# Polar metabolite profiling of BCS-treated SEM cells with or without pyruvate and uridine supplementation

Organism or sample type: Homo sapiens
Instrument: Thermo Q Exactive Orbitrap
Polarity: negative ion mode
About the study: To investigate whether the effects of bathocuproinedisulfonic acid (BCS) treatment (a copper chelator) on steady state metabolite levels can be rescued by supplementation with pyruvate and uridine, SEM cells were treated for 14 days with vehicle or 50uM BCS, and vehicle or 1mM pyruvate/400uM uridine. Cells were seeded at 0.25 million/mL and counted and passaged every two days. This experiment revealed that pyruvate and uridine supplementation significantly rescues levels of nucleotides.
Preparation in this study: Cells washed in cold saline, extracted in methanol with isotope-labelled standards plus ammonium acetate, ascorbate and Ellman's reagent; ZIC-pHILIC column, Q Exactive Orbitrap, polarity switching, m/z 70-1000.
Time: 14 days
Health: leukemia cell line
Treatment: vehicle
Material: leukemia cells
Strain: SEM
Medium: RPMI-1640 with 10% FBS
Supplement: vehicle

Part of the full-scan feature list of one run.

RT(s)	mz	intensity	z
315	229.998	1.3e6	-
318	260.013	1.1e6	-
318	88.218	8.6e5	-
320	307.128	9.1e5	-
321	78.905	1.4e6	-
323	218.990	1.2e6	-
323	167.988	1.1e6	-
324	139.029	9.3e5	-
325	243.989	1.2e6	-
327	189.979	1.4e6	-
330	228.008	1.3e6	-
330	151.994	1.3e6	-
331	310.976	8.2e5	-
333	246.985	1.1e6	-
333	76.748	9.7e5	-
334	108.003	1.3e6	-
336	138.942	1.2e6	-
336	229.998	1.0e6	-
339	167.988	1.4e6	-
339	233.976	1.3e6	-
340	244.007	6.7e5	-
342	241.973	1.4e6	-
342	212.017	1.3e6	-
342	140.990	1.2e6	-
343	228.997	1.1e6	-
345	399.969	6.8e5	-
345	108.003	6.7e5	-
346	593.982	5.1e5	-
348	227.201	2.9e5	-
348	294.993	2.8e5	-
348	161.036	2.8e5	-
349	379.978	1.2e6	-
349	157.123	1.1e6	-
349	165.997	5.2e5	-
349	316.040	3.8e5	-
349	281.248	2.5e5	-
350	283.264	1.2e6	-
350	394.759	6.4e5	-
350	182.999	5.9e5	-
350	286.919	5.3e5	-
350	625.951	5.1e5	-
350	129.092	3.6e5	-
350	152.985	3.2e5	-
350	257.872	2.7e5	-
350	76.970	2.4e5	-
350	151.040	2.2e5	-
350	339.200	1.8e5	-
352	367.006	1.2e6	-
352	165.019	2.7e5	-
352	381.989	2.6e5	-
352	321.000	2.1e5	-
352	378.970	2.0e5	-
353	426.938	1.2e6	-
353	395.051	1.1e6	-
353	262.986	1.0e6	-
353	394.882	9.2e5	-
353	244.974	8.6e5	-
353	301.012	8.5e5	-
353	394.742	8.2e5	-
353	277.975	7.3e5	-
353	226.008	6.8e5	-
353	228.978	5.2e5	-
353	256.973	3.4e5	-
353	278.983	3.0e5	-
353	243.988	2.5e5	-
353	75.009	9.4e5	-
353	182.995	5.5e5	-
353	122.025	5.1e5	-
353	144.030	3.3e5	-
353	93.034	3.0e5	-
353	166.054	2.9e5	-
353	198.986	2.7e5	-
353	284.267	2.5e5	-
353	84.332	2.4e5	-
353	110.025	2.4e5	-
353	136.040	2.3e5	-
353	271.035	1.5e5	-
353	131.035	1.2e5	-
353	247.026	9.5e4	-
355	256.236	4.8e5	-
355	115.003	3.5e5	-
355	169.000	3.0e5	-
355	139.005	2.4e5	-
355	156.996	1.3e5	-
355	242.176	1.2e5	-
355	291.007	1.1e5	-
356	248.973	4.7e5	-
356	219.015	2.9e5	-
356	237.124	1.8e5	-
356	74.991	9.2e4	-
356	230.018	8.9e4	-
358	171.139	4.5e5	-
358	128.035	4.4e5	-
358	297.047	3.9e5	-
358	154.996	3.1e5	-
358	223.028	2.3e5	-
358	84.332	2.2e5	-
358	72.993	1.7e5	-
358	394.749	1.5e5	-
358	415.009	1.3e5	-
